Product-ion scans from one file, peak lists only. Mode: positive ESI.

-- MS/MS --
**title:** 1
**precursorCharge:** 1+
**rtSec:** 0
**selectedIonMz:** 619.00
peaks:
> ion at 601.1328, 1.00
> ion at 341.1226, 0.71
> ion at 391.1485, 0.43
> ion at 244.0677, 0.24
> ion at 376.0912, 0.19
> ion at 226.0508, 0.08
> ion at 373.1458, 0.08
> ion at 491.0722, 0.05
> ion at 488.1238, 0.04

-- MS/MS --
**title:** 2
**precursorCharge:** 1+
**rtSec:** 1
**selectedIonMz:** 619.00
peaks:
> ion at 601.1318, 1.00
> ion at 341.1215, 0.72
> ion at 391.1479, 0.43
> ion at 244.0671, 0.24
> ion at 376.0899, 0.19
> ion at 226.0498, 0.08
> ion at 373.1444, 0.08
> ion at 491.0702, 0.05
> ion at 488.1221, 0.04

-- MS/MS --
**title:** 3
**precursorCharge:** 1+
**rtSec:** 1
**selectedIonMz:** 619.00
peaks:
> ion at 601.1320, 1.00
> ion at 341.1212, 0.74
> ion at 391.1480, 0.43
> ion at 244.0669, 0.24
> ion at 376.0905, 0.19
> ion at 226.0504, 0.08
> ion at 373.1440, 0.08
> ion at 491.0703, 0.05
> ion at 488.1224, 0.04

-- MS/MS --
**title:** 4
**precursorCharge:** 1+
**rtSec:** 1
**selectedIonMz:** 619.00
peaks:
> ion at 601.1326, 1.00
> ion at 341.1215, 0.75
> ion at 391.1485, 0.43
> ion at 244.0671, 0.24
> ion at 376.0908, 0.19
> ion at 226.0509, 0.08
> ion at 373.1441, 0.08
> ion at 491.0704, 0.05
> ion at 488.1228, 0.04

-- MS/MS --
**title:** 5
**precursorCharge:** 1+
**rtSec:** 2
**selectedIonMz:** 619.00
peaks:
> ion at 601.1317, 1.00
> ion at 341.1207, 0.76
> ion at 391.1477, 0.43
> ion at 244.0665, 0.24
> ion at 376.0939, 0.19
> ion at 226.0512, 0.08
> ion at 373.1429, 0.08
> ion at 491.0697, 0.05
> ion at 488.1223, 0.04

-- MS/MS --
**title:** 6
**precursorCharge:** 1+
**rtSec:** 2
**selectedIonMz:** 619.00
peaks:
> ion at 601.1306, 1.00
> ion at 341.1195, 0.79
> ion at 391.1468, 0.43
> ion at 244.0659, 0.24
> ion at 376.0685, 0.18
> ion at 226.0506, 0.08
> ion at 373.1425, 0.08
> ion at 491.0685, 0.05
> ion at 488.1219, 0.04

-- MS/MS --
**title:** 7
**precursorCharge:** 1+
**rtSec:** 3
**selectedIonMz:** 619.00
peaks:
> ion at 601.1317, 1.00
> ion at 341.1205, 0.81
> ion at 391.1475, 0.43
> ion at 244.0661, 0.24
> ion at 376.0690, 0.18
> ion at 226.0513, 0.08
> ion at 373.1436, 0.08
> ion at 491.0697, 0.05
> ion at 488.1230, 0.04

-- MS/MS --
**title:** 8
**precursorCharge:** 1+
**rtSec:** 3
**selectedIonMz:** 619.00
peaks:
> ion at 601.1327, 1.00
> ion at 341.1207, 0.83
> ion at 391.1478, 0.43
> ion at 244.0662, 0.24
> ion at 376.0693, 0.18
> ion at 226.0509, 0.08
> ion at 373.1437, 0.08
> ion at 491.0700, 0.05
> ion at 488.1231, 0.04

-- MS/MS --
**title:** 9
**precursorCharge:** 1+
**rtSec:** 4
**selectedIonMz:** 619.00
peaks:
> ion at 601.1327, 1.00
> ion at 341.1203, 0.87
> ion at 391.1475, 0.43
> ion at 244.0656, 0.24
> ion at 376.0692, 0.18
> ion at 226.0509, 0.08
> ion at 373.1452, 0.08
> ion at 491.0692, 0.05
> ion at 488.1222, 0.04

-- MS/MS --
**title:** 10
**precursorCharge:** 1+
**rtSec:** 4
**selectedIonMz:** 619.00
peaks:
> ion at 601.1323, 1.00
> ion at 341.1199, 0.90
> ion at 391.1474, 0.43
> ion at 244.0655, 0.24
> ion at 376.0901, 0.19
> ion at 226.0509, 0.08
> ion at 373.1451, 0.08
> ion at 491.0695, 0.05
> ion at 488.1220, 0.04

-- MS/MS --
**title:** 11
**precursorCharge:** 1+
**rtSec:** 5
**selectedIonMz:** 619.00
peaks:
> ion at 601.1323, 1.00
> ion at 341.1194, 0.92
> ion at 391.1473, 0.43
> ion at 244.0653, 0.24
> ion at 376.0901, 0.19
> ion at 226.0508, 0.08
> ion at 373.1450, 0.08
> ion at 491.0691, 0.05
> ion at 488.1217, 0.04

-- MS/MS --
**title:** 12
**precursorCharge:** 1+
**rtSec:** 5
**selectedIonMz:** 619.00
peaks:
> ion at 601.1322, 1.00
> ion at 341.1187, 0.96
> ion at 391.1473, 0.43
> ion at 244.0654, 0.24
> ion at 376.0690, 0.18
> ion at 226.0507, 0.08
> ion at 373.1449, 0.08
> ion at 491.0691, 0.05
> ion at 488.1225, 0.04

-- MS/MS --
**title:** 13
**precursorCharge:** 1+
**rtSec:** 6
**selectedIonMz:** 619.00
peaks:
> ion at 601.1316, 1.00
> ion at 341.1179, 0.99
> ion at 391.1465, 0.43
> ion at 244.0648, 0.25
> ion at 376.0935, 0.19
> ion at 226.0501, 0.08
> ion at 373.1434, 0.08
> ion at 491.0683, 0.05
> ion at 488.1218, 0.04

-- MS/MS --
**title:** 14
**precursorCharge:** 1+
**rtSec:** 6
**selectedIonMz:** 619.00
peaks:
> ion at 341.1197, 1.00
> ion at 601.1328, 0.97
> ion at 391.1472, 0.41
> ion at 244.0654, 0.24
> ion at 376.0909, 0.19
> ion at 226.0508, 0.08
> ion at 373.1441, 0.07
> ion at 491.0688, 0.05
> ion at 488.1226, 0.04

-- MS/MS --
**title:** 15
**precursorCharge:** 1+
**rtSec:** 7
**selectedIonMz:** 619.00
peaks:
> ion at 341.1188, 1.00
> ion at 601.1327, 0.93
> ion at 391.1464, 0.40
> ion at 244.0651, 0.23
> ion at 376.0904, 0.18
> ion at 226.0508, 0.07
> ion at 373.1432, 0.07
> ion at 491.0683, 0.04

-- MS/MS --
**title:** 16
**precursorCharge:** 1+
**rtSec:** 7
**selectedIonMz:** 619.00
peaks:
> ion at 341.1168, 1.00
> ion at 601.0915, 0.83
> ion at 391.1453, 0.38
> ion at 244.0643, 0.22
> ion at 376.0898, 0.17
> ion at 226.0506, 0.07
> ion at 373.1425, 0.07
> ion at 601.6923, 0.06
> ion at 491.0677, 0.04

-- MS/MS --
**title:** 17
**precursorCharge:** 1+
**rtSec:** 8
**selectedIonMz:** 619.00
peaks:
> ion at 341.1160, 1.00
> ion at 601.0913, 0.80
> ion at 391.1446, 0.37
> ion at 244.0639, 0.21
> ion at 376.0889, 0.16
> ion at 226.0497, 0.07
> ion at 373.1445, 0.06
> ion at 601.6926, 0.06
> ion at 491.0674, 0.04

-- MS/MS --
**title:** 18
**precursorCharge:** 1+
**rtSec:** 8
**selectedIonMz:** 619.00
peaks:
> ion at 341.1163, 1.00
> ion at 601.0914, 0.77
> ion at 391.1451, 0.35
> ion at 244.0638, 0.21
> ion at 376.0681, 0.15
> ion at 226.0492, 0.07
> ion at 373.1450, 0.06
> ion at 601.6947, 0.06

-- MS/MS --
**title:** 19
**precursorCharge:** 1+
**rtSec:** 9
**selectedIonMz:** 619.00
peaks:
> ion at 341.1161, 1.00
> ion at 601.0911, 0.74
> ion at 391.1453, 0.34
> ion at 244.0634, 0.20
> ion at 376.0679, 0.15
> ion at 226.0499, 0.06
> ion at 373.1434, 0.06
> ion at 601.6953, 0.05

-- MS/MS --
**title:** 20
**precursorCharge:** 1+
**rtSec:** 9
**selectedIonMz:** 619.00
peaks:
> ion at 341.1146, 1.00
> ion at 601.0901, 0.70
> ion at 391.1449, 0.32
> ion at 244.0621, 0.19
> ion at 376.0915, 0.15
> ion at 226.0498, 0.06
> ion at 373.1429, 0.06
> ion at 601.6959, 0.05

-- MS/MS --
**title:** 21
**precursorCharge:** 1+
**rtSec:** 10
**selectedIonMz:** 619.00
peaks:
> ion at 341.1137, 1.00
> ion at 601.0891, 0.68
> ion at 391.1450, 0.31
> ion at 244.0617, 0.19
> ion at 376.0915, 0.14
> ion at 226.0489, 0.06
> ion at 373.1422, 0.05
> ion at 601.6976, 0.05

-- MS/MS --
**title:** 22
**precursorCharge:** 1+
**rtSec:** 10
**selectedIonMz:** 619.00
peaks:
> ion at 341.1146, 1.00
> ion at 601.0895, 0.66
> ion at 391.1453, 0.30
> ion at 244.0617, 0.18
> ion at 376.0672, 0.13
> ion at 226.0489, 0.06
> ion at 373.1424, 0.05
> ion at 601.6997, 0.05

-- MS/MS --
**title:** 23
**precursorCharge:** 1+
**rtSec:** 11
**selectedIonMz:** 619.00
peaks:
> ion at 341.1141, 1.00
> ion at 601.0898, 0.63
> ion at 391.1452, 0.29
> ion at 244.0615, 0.18
> ion at 376.0668, 0.12
> ion at 226.0482, 0.05
> ion at 373.1420, 0.05
> ion at 601.7009, 0.05

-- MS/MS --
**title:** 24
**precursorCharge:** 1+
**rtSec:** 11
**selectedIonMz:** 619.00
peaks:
> ion at 341.1140, 1.00
> ion at 601.0898, 0.61
> ion at 391.1448, 0.28
> ion at 244.0614, 0.17
> ion at 376.0669, 0.12
> ion at 226.0484, 0.05
> ion at 373.1422, 0.05
> ion at 601.7024, 0.04

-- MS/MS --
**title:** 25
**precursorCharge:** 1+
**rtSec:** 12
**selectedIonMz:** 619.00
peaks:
> ion at 341.1143, 1.00
> ion at 601.1173, 0.62
> ion at 391.1441, 0.27
> ion at 244.0614, 0.17
> ion at 376.0881, 0.12
> ion at 226.0487, 0.05
> ion at 373.1428, 0.05

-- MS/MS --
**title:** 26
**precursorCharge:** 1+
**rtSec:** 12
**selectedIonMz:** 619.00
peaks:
> ion at 341.1135, 1.00
> ion at 601.1165, 0.60
> ion at 391.1437, 0.26
> ion at 244.0611, 0.16
> ion at 376.0873, 0.12
> ion at 226.0486, 0.05
> ion at 373.1430, 0.05

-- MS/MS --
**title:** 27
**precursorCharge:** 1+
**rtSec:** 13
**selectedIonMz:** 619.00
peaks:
> ion at 341.1146, 1.00
> ion at 601.1171, 0.58
> ion at 391.1447, 0.25
> ion at 244.0612, 0.16
> ion at 376.0873, 0.11
> ion at 226.0491, 0.05
> ion at 373.1429, 0.04

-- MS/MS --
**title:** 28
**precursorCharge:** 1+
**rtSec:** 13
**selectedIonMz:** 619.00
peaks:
> ion at 341.1138, 1.00
> ion at 601.1163, 0.56
> ion at 391.1439, 0.24
> ion at 244.0602, 0.16
> ion at 376.0880, 0.11
> ion at 226.0490, 0.04
> ion at 373.1423, 0.04

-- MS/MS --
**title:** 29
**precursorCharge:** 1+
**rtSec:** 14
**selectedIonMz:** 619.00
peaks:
> ion at 341.1120, 1.00
> ion at 601.1124, 0.53
> ion at 391.1434, 0.23
> ion at 244.0601, 0.15
> ion at 376.0878, 0.10
> ion at 226.0487, 0.04
> ion at 373.1418, 0.04

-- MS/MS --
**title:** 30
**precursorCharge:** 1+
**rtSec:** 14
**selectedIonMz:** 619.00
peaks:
> ion at 341.1110, 1.00
> ion at 601.1112, 0.51
> ion at 391.1425, 0.22
> ion at 244.0586, 0.15
> ion at 376.0862, 0.10
> ion at 226.0475, 0.04

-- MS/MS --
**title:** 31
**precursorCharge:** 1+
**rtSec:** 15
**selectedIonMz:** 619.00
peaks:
> ion at 341.1107, 1.00
> ion at 601.1104, 0.49
> ion at 391.1419, 0.21
> ion at 244.0578, 0.14
> ion at 376.0866, 0.10

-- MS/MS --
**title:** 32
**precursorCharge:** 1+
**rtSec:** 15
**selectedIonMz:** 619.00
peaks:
> ion at 341.1104, 1.00
> ion at 601.1096, 0.47
> ion at 391.1411, 0.20
> ion at 244.0561, 0.14
> ion at 376.0854, 0.09

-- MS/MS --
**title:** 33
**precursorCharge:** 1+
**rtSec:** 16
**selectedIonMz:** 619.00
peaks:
> ion at 341.1104, 1.00
> ion at 601.1103, 0.46
> ion at 391.1410, 0.20
> ion at 244.0565, 0.13
> ion at 376.0862, 0.09

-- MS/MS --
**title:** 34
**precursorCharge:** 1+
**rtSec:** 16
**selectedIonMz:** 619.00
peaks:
> ion at 341.1099, 1.00
> ion at 601.1100, 0.45
> ion at 391.1404, 0.19
> ion at 244.0545, 0.13
> ion at 376.0853, 0.09

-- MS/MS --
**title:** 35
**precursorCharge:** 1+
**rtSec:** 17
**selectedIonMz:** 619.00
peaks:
> ion at 341.1119, 1.00
> ion at 601.1108, 0.43
> ion at 391.1414, 0.18
> ion at 244.0559, 0.13
> ion at 376.0856, 0.08

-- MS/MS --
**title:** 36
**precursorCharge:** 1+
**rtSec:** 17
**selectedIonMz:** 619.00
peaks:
> ion at 341.1098, 1.00
> ion at 601.1104, 0.42
> ion at 391.1407, 0.18
> ion at 244.0551, 0.13
> ion at 376.0845, 0.08

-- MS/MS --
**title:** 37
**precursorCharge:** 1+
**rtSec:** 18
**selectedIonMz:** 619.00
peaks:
> ion at 341.1104, 1.00
> ion at 601.1100, 0.41
> ion at 391.1405, 0.17
> ion at 244.0549, 0.12
> ion at 376.0848, 0.08

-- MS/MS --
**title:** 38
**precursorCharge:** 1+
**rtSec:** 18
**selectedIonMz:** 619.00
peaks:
> ion at 341.1102, 1.00
> ion at 601.1099, 0.40
> ion at 391.1409, 0.17
> ion at 244.0546, 0.12
> ion at 376.0847, 0.08

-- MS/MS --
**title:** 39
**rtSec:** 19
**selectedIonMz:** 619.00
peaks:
> ion at 341.1078, 1.00
> ion at 601.1080, 0.39
> ion at 391.1398, 0.16
> ion at 244.0534, 0.12
> ion at 376.0829, 0.08

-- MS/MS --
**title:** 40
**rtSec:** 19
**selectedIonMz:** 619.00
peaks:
> ion at 341.1083, 1.00
> ion at 601.1094, 0.37
> ion at 391.1404, 0.16
> ion at 244.0535, 0.12
> ion at 376.0831, 0.07

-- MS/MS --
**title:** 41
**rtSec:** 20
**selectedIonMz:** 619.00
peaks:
> ion at 341.1082, 1.00
> ion at 601.1105, 0.36
> ion at 391.1399, 0.16
> ion at 244.0530, 0.11
> ion at 376.0837, 0.07

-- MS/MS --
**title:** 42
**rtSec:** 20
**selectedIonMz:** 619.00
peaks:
> ion at 341.1087, 1.00
> ion at 601.1097, 0.36
> ion at 391.1401, 0.15
> ion at 244.0532, 0.11
> ion at 376.0836, 0.07

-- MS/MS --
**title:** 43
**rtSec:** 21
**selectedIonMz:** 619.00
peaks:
> ion at 341.1107, 1.00
> ion at 601.1113, 0.35
> ion at 391.1409, 0.15
> ion at 244.0544, 0.11
> ion at 376.0864, 0.07

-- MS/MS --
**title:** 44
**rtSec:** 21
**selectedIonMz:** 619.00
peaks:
> ion at 341.1120, 1.00
> ion at 601.1125, 0.34
> ion at 391.1413, 0.14
> ion at 244.0540, 0.11
> ion at 376.0640, 0.06

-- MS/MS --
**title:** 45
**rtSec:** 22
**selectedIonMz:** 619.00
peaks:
> ion at 341.1125, 1.00
> ion at 601.1127, 0.33
> ion at 391.1407, 0.14
> ion at 244.0536, 0.11
> ion at 376.0634, 0.06

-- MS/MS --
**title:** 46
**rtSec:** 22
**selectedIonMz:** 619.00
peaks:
> ion at 341.1118, 1.00
> ion at 601.1121, 0.32
> ion at 391.1396, 0.14
> ion at 244.0545, 0.11
> ion at 376.0627, 0.06

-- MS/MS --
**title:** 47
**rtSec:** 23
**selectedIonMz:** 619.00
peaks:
> ion at 341.1122, 1.00
> ion at 601.1129, 0.32
> ion at 391.1402, 0.14
> ion at 244.0545, 0.10
> ion at 376.0634, 0.06

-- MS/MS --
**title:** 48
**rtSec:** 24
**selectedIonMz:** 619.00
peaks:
> ion at 341.1121, 1.00
> ion at 601.1128, 0.31
> ion at 391.1390, 0.13
> ion at 244.0519, 0.10
> ion at 376.0627, 0.06

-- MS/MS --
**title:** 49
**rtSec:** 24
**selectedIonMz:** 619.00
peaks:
> ion at 341.1118, 1.00
> ion at 601.1122, 0.30
> ion at 391.1384, 0.13
> ion at 244.0509, 0.10
> ion at 376.0614, 0.06

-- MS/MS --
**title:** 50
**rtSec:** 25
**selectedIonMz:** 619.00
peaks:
> ion at 341.1108, 1.00
> ion at 601.1113, 0.30
> ion at 391.1373, 0.13
> ion at 244.0511, 0.10
> ion at 376.0616, 0.06

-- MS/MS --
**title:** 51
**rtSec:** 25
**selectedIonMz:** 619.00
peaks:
> ion at 341.1129, 1.00
> ion at 601.1130, 0.29
> ion at 391.1382, 0.12
> ion at 244.0518, 0.10
> ion at 376.0825, 0.06

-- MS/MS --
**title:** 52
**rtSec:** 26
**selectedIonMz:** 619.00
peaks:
> ion at 341.1122, 1.00
> ion at 601.1117, 0.29
> ion at 391.1393, 0.12
> ion at 244.0511, 0.10
> ion at 376.0817, 0.06

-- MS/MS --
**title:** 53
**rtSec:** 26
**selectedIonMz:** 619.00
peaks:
> ion at 341.1117, 1.00
> ion at 601.1115, 0.28
> ion at 391.1392, 0.12
> ion at 244.0505, 0.10
> ion at 376.0825, 0.06

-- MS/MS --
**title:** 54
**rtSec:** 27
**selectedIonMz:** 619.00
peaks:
> ion at 341.1110, 1.00
> ion at 601.1117, 0.27
> ion at 391.1385, 0.11
> ion at 244.0511, 0.10
> ion at 376.0827, 0.05

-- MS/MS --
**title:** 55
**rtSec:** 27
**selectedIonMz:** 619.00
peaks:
> ion at 341.1108, 1.00
> ion at 601.1116, 0.26
> ion at 391.1377, 0.11
> ion at 244.0504, 0.09
> ion at 376.0816, 0.05

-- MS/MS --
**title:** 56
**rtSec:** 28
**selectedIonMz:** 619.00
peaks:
> ion at 341.1100, 1.00
> ion at 601.1111, 0.26
> ion at 391.1368, 0.11
> ion at 244.0504, 0.09
> ion at 376.0824, 0.05

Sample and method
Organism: Xenorhabdus nematophila
Acquired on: LTQ Velos
Method: LTQ Velos LC-MS/MS
Dataset: desferrioxamine Xenorhabdus
Repository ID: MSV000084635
